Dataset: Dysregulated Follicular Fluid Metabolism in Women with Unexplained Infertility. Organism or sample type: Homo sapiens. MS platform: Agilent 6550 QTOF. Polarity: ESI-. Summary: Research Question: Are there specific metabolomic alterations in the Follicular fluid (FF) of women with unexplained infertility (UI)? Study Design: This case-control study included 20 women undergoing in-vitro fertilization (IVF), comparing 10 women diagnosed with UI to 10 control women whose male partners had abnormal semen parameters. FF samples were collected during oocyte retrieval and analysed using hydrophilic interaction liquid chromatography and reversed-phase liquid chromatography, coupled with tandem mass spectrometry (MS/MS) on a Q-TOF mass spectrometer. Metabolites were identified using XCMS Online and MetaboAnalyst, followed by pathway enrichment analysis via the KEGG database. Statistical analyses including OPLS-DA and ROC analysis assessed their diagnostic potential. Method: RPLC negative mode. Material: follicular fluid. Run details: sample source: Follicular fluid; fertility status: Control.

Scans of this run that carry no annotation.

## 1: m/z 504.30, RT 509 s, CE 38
strong (>30%): 279.23
medium (5-30%): 168.04 224.06 280.23
weak (<5%): 152.99 227.20 281.24

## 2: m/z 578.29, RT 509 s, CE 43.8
strong (>30%): 303.23 304.23
medium (5-30%): 168.02 168.04 224.04 224.06 242.03 242.07 259.24
weak (<5%): 119.05 152.99 177.05 177.08 191.10 194.06 200.10 205.19 210.98 243.03 260.24 276.98 305.24 331.95 368.97 416.93 438.96 461.01 498.97

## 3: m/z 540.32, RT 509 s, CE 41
strong (>30%): 255.23
medium (5-30%): 256.23
weak (<5%): 152.99 168.04 224.06 242.07

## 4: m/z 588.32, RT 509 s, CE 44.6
strong (>30%): 224.06 303.23
medium (5-30%): 115.06 122.98 149.06 152.99 154.99 163.07 165.09 168.02 168.04 177.16 182.12 224.03 226.07 242.07 259.22 259.24 260.24 264.99 267.21 304.23 312.97 340.98 368.97 404.99
weak (<5%): 205.09 219.00

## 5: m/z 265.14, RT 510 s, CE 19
strong (>30%): 265.14
medium (5-30%): 115.27 137.99 176.12 195.10 221.83
weak (<5%): 116.59 116.99 131.36 140.98 151.00 163.02 177.84 181.00 182.97 193.05 201.00 217.98 218.99 226.98 228.98 229.84 244.95 244.98 248.83 248.98 264.99 265.26

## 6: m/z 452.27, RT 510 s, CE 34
strong (>30%): 227.20 255.23
medium (5-30%): 228.20 255.19 256.21 256.23
weak (<5%): 113.09 116.98 125.87 134.98 139.98 141.01 152.97 152.99 193.01 196.01 196.03 214.04 224.06 228.17 228.95 237.22 257.20 257.23 288.98 332.96 345.97 374.93

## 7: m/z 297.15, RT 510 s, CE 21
strong (>30%): 183.01 297.14
medium (5-30%): 170.00 182.98 184.00 184.01 296.99
weak (<5%): 119.05 120.04 128.18 133.10 174.00 182.00 185.01 197.02 198.03 202.99 226.84 238.09 239.07 245.79 254.00 256.96 272.96 278.97 278.99 279.21 297.24

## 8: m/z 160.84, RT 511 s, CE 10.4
strong (>30%): 160.84
medium (5-30%): 101.91 119.03 135.08 145.87 161.00
weak (<5%): 116.59 117.93 161.05

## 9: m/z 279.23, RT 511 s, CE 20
strong (>30%): 279.22
medium (5-30%): 172.99 194.98 210.05 260.99 262.99 279.19
weak (<5%): 109.06 116.99 120.98 127.01 133.00 146.98 156.99 159.00 166.96 177.99 178.97 190.99 204.99 210.99 214.99 222.99 238.95 238.99 239.01 241.99 263.08

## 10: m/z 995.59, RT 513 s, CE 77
strong (>30%): 279.23
medium (5-30%): 139.99 140.01 196.03 214.04 227.20 255.22 256.23 280.23 281.24 303.23 304.23
weak (<5%): 122.00 136.12 197.03 253.21 256.21 303.17

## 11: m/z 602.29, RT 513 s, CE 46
strong (>30%): 152.99 168.03 168.04 224.06 327.22
medium (5-30%): 109.00 142.99 158.98 162.14 175.14 183.00 195.12 196.95 242.07 266.97 283.24 284.23 294.95 301.98 328.98 330.99 331.20 351.98 375.01 426.96 432.98 438.97 460.95

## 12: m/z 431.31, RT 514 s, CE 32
strong (>30%): 331.22
medium (5-30%): 129.09 146.98 152.99 154.00 165.01 241.06 276.97 301.00 331.14 332.22 333.23 352.97 392.98 431.31
weak (<5%): 182.00 202.98 204.98 230.99 266.99 288.99 293.99 302.98 314.99 372.98 374.99 385.26 411.99

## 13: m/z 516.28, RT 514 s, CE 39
strong (>30%): 241.21
medium (5-30%): 224.06 242.21
weak (<5%): 142.98 152.99 192.96 231.00 242.08 278.98 328.98 340.97 352.98 379.98

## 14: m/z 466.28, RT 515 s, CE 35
strong (>30%): 241.21 331.22
medium (5-30%): 204.98 224.06 242.20 305.00 332.22 428.97 431.31
weak (<5%): 118.99 132.98 152.99 191.05 196.98 205.00 242.08 266.98 272.98 293.00 296.93 313.97 314.98 316.98 332.18 333.17 339.93 370.98 388.97

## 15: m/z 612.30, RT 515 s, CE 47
strong (>30%): 152.99 224.06 283.24
medium (5-30%): 135.11 168.03 177.12 180.98 195.14 216.98 233.97 242.07 253.08 255.18 255.23 270.96 286.03 303.00 327.22 350.98 352.98 359.00 364.98 370.99 390.99 408.97 414.98 429.00 438.97

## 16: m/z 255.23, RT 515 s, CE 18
strong (>30%): 255.23
medium (5-30%): 157.08 168.98 172.00 190.99 192.98 201.83 203.83 219.84 228.98 254.98
weak (<5%): 102.99 108.98 112.12 128.55 142.98 189.00 202.81 208.95 212.20 216.01 216.97 217.22 221.83 234.96 234.99 254.96 255.08

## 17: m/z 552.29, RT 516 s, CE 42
strong (>30%): 279.23
medium (5-30%): 224.06 280.23
weak (<5%): 152.99 168.04 242.07

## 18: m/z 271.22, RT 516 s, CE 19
strong (>30%): 225.21 271.22
medium (5-30%): 100.95 110.30 146.96 166.86 197.19 203.84 203.97 204.99 205.99 209.19 216.98 222.99 223.20 226.18 226.22 227.17 232.98 235.84 236.82 242.99 252.96 252.98 253.20 254.21 254.98 270.97

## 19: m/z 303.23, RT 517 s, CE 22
strong (>30%): 104.99 151.03 166.99 178.97 216.99 259.24 264.98 284.99 303.20 303.23
medium (5-30%): 108.98 126.05 154.98 175.95 194.97 201.00 217.97 230.99 244.98 246.99 247.82 255.00 256.99 259.21 263.01 278.98 282.99 302.98

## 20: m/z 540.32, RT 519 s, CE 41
strong (>30%): 255.23
medium (5-30%): 224.06 256.23
weak (<5%): 152.99 256.20

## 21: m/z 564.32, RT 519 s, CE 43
strong (>30%): 279.23
medium (5-30%): 224.06 279.18 280.23
weak (<5%): 152.99 168.04 242.08 281.24

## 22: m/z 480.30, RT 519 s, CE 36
strong (>30%): 255.23
medium (5-30%): 224.06 256.23
weak (<5%): 152.99 168.04

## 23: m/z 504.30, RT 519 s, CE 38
strong (>30%): 279.23
medium (5-30%): 168.04 224.06 280.23
weak (<5%): 152.99 168.01 280.18 281.22

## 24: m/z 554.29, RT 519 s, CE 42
strong (>30%): 279.23
medium (5-30%): 224.06 280.23
weak (<5%): 168.02 168.04 242.07 281.24

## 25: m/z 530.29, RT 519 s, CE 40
strong (>30%): 255.23
medium (5-30%): 224.06 256.23
weak (<5%): 168.04

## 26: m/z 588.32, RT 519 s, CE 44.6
strong (>30%): 168.04 224.06 303.22
medium (5-30%): 134.98 137.10 149.12 151.13 152.99 225.06 232.18 242.07 259.24 261.19 304.20 304.23 305.21 305.24 346.97
weak (<5%): 114.07 194.06 243.17 277.98 282.96 310.97 312.98 365.98 426.98 509.11

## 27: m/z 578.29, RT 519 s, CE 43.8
strong (>30%): 224.06 303.23 304.23
medium (5-30%): 152.99 168.04 194.05 205.19 242.07 259.23
weak (<5%): 151.14 153.07 171.00 180.11 186.99 205.17 225.05 225.07 228.98 229.09 248.99 268.19 268.98 303.99 305.24 364.92 404.97 412.96 558.99

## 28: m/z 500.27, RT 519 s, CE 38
strong (>30%): 279.23 303.22
medium (5-30%): 134.98 140.01 152.99 168.04 196.02 224.06 227.20 259.24 303.18 304.22 305.24
weak (<5%): 106.34 175.14 205.17 205.19 210.99 214.04 242.08 276.03 285.19 285.98 306.21 320.17 320.98 422.99 430.94

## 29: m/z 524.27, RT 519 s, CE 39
strong (>30%): 140.01 152.99 196.01 196.03 241.21 253.21 283.23 303.23
medium (5-30%): 107.08 110.10 133.09 135.11 147.11 163.07 168.03 175.12 177.08 214.02 214.04 224.03 229.19 242.07 242.98 253.17 284.96 285.25 303.19 356.98

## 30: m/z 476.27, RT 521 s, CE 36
strong (>30%): 255.23 279.23
medium (5-30%): 224.06 253.21 280.23 281.24
weak (<5%): 140.01 152.99 168.04 196.03 282.24

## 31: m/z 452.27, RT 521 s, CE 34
strong (>30%): 255.23
medium (5-30%): 140.01 196.03 256.23
weak (<5%): 152.99 214.04 227.20 256.18

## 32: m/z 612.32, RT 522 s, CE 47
strong (>30%): 168.04 224.06
medium (5-30%): 116.93 121.10 134.99 152.99 154.10 163.06 192.98 242.07 255.23 283.20 283.24 290.97 316.99 323.05 327.23 330.25 333.98 339.01 353.95 384.98 388.95 388.98 408.94 430.96 448.97 466.96

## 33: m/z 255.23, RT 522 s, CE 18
strong (>30%): 255.23
medium (5-30%): 175.40 184.17 201.83 254.98
weak (<5%): 119.59 120.98 126.99 138.98 142.99 168.98 170.97 192.97 192.99 201.79 202.83 203.82 206.97 207.99 208.98 209.00 216.94 216.97 219.84 235.98 255.00 255.17 255.26

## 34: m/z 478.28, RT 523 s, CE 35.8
strong (>30%): 255.23
medium (5-30%): 224.06 256.23
weak (<5%): 152.99 168.04 281.24

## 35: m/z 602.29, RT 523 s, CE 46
strong (>30%): 152.99 168.04 224.06 283.24
medium (5-30%): 135.11 149.12 171.00 176.38 194.05 225.07 242.07 248.97 312.97 327.20 327.23 328.24 335.00 339.94 342.99 374.98 375.01 386.99 390.96 392.99 414.97 416.97 464.94 494.96

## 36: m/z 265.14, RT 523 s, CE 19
strong (>30%): 265.14
medium (5-30%): 116.98 138.99 151.02 203.82 216.98 220.98 226.99 245.00 248.94 264.98
weak (<5%): 108.98 110.38 142.98 178.98 182.98 185.87 192.11 197.99 209.00 211.87 224.98 227.25 230.88 240.98 244.98 245.93 247.00

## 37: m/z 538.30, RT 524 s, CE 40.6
strong (>30%): 255.23
medium (5-30%): 224.06 256.23
weak (<5%): 152.99 168.04

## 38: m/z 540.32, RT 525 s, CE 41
strong (>30%): 255.23
medium (5-30%): 224.06 256.23
weak (<5%): 152.99 168.04 255.29

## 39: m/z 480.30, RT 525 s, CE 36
strong (>30%): 255.23
medium (5-30%): 168.04 224.06 256.23

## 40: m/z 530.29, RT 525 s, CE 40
strong (>30%): 255.23
medium (5-30%): 224.06 256.23
weak (<5%): 168.04 255.29

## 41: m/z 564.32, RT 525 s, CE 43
strong (>30%): 279.23
medium (5-30%): 224.06 280.23 281.24
weak (<5%): 152.99 168.04 242.07 280.19

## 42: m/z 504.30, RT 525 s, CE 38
strong (>30%): 279.23
medium (5-30%): 168.04 224.06 280.23 281.24
weak (<5%): 152.99 282.23

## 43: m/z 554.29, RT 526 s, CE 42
strong (>30%): 279.23
medium (5-30%): 224.06 280.23 281.24
weak (<5%): 168.04

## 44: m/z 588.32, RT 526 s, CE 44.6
strong (>30%): 168.04 224.06 303.19 303.23 304.23 305.24
medium (5-30%): 131.29 152.99 163.13 168.99 189.16 194.04 205.12 205.19 225.07 228.01 242.07 259.24 264.47 278.98 286.21 304.20 305.21 306.24 366.91 398.98 444.98 468.98

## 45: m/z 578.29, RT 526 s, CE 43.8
strong (>30%): 224.06 303.22
medium (5-30%): 104.97 152.99 168.04 205.19 231.20 259.24 304.22 305.19 305.22 305.24 308.99 349.00 520.93
weak (<5%): 122.98 168.02 194.04 194.06 226.07 242.06 260.24 285.21 286.20 313.03 341.00 414.96 456.95

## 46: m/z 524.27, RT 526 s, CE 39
strong (>30%): 140.01 152.99 177.09 196.03 224.06 241.21 253.21 303.23 327.20
medium (5-30%): 107.08 121.10 152.97 163.07 166.02 168.03 175.14 209.14 213.16 231.20 240.98 241.19 283.24 284.24 289.95 327.22 330.24 396.97 417.99

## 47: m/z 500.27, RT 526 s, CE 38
strong (>30%): 279.23
medium (5-30%): 140.01 152.99 196.03 224.06 303.22 305.24
weak (<5%): 122.00 134.98 145.01 168.04 205.19 214.05 242.07 259.23 304.23 306.24 410.97

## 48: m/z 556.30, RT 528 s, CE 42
strong (>30%): 279.23 280.23 281.24
medium (5-30%): 168.04 224.06 282.24
weak (<5%): 122.98 152.99 224.02 225.06 242.08 279.27 280.18 281.19 283.25 324.94 354.98

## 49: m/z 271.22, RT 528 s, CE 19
strong (>30%): 225.22 226.22 271.22
medium (5-30%): 232.98 271.19
weak (<5%): 127.86 148.99 163.03 166.99 184.86 187.00 202.82 204.98 205.83 221.17 226.99 227.20 234.99 237.03 245.98 253.20 255.00 269.20 270.97

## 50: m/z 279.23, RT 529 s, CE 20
strong (>30%): 279.23
medium (5-30%): 116.99 128.99 145.13 152.99 216.98 242.98 278.97
weak (<5%): 127.01 130.98 156.99 162.99 164.98 166.97 166.99 184.99 191.00 197.00 200.97 207.13 211.01 212.99 240.98 252.98 260.99 279.15 279.18 279.27

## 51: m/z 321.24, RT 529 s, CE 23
strong (>30%): 134.96 136.45 154.98 176.99 178.99 182.98 184.01 204.97 209.08 216.98 223.02 254.98 258.99 282.99 302.97 303.00
medium (5-30%): 129.03 155.99 164.55 202.96 209.98 212.05 217.99 228.99 262.96 304.98 321.20 321.24
